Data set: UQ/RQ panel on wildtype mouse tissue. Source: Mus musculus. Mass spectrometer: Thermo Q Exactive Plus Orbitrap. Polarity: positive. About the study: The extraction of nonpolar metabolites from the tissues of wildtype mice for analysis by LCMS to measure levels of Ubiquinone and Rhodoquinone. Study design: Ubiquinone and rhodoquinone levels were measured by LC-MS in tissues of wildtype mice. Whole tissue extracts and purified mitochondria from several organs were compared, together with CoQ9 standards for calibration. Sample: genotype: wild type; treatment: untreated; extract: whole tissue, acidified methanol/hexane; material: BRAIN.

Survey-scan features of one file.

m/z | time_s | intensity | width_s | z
873.802 | 72 | 3.4e4 | 4 | -
828.538 | 72 | 4.1e4 | 23 | -
889.590 | 72 | 4.7e4 | 4 | -
853.500 | 72 | 2.4e4 | 2 | -
614.483 | 72 | 3.6e4 | 3 | -
631.636 | 72 | 2.9e4 | 1 | -
803.562 | 72 | 3.9e4 | 11 | -
861.480 | 72 | 3.8e4 | 2 | -
902.824 | 72 | 3.2e4 | 1 | -
876.523 | 73 | 3.9e4 | 3 | 1
874.493 | 73 | 3.3e4 | 1 | -
805.566 | 73 | 3.2e4 | 10 | -
646.547 | 73 | 4.3e4 | 10 | -
803.574 | 73 | 2.8e4 | 2 | -
902.808 | 73 | 2.4e4 | 2 | -
830.501 | 73 | 4.2e4 | 2 | 1
773.577 | 73 | 3.9e4 | 1 | -
816.557 | 74 | 6.7e4 | 2 | -
902.822 | 74 | 2.7e4 | 1 | -
813.550 | 74 | 7.0e4 | 5 | -
859.764 | 74 | 5.1e4 | 15 | -
844.535 | 74 | 4.3e4 | 12 | -
861.507 | 74 | 4.2e4 | 11 | -
816.700 | 74 | 5.6e4 | 3 | -
768.846 | 74 | 3.0e4 | 2 | -
749.541 | 74 | 3.7e4 | 1 | -
901.807 | 74 | 3.3e4 | 5 | -
852.497 | 75 | 4.0e4 | 3 | 1
845.534 | 75 | 3.0e4 | 25 | -
761.303 | 75 | 2.7e4 | 14 | -
880.510 | 75 | 3.7e4 | 1 | -
873.799 | 75 | 3.4e4 | 3 | -
868.484 | 75 | 2.5e4 | 4 | 1
885.785 | 75 | 4.7e4 | 17 | -
764.524 | 75 | 3.4e4 | 5 | -
876.522 | 76 | 3.7e4 | 2 | -
816.567 | 76 | 6.6e4 | 3 | -
889.594 | 76 | 4.2e4 | 1 | -
830.555 | 76 | 3.9e4 | 3 | 1
901.803 | 76 | 2.4e4 | 1 | -
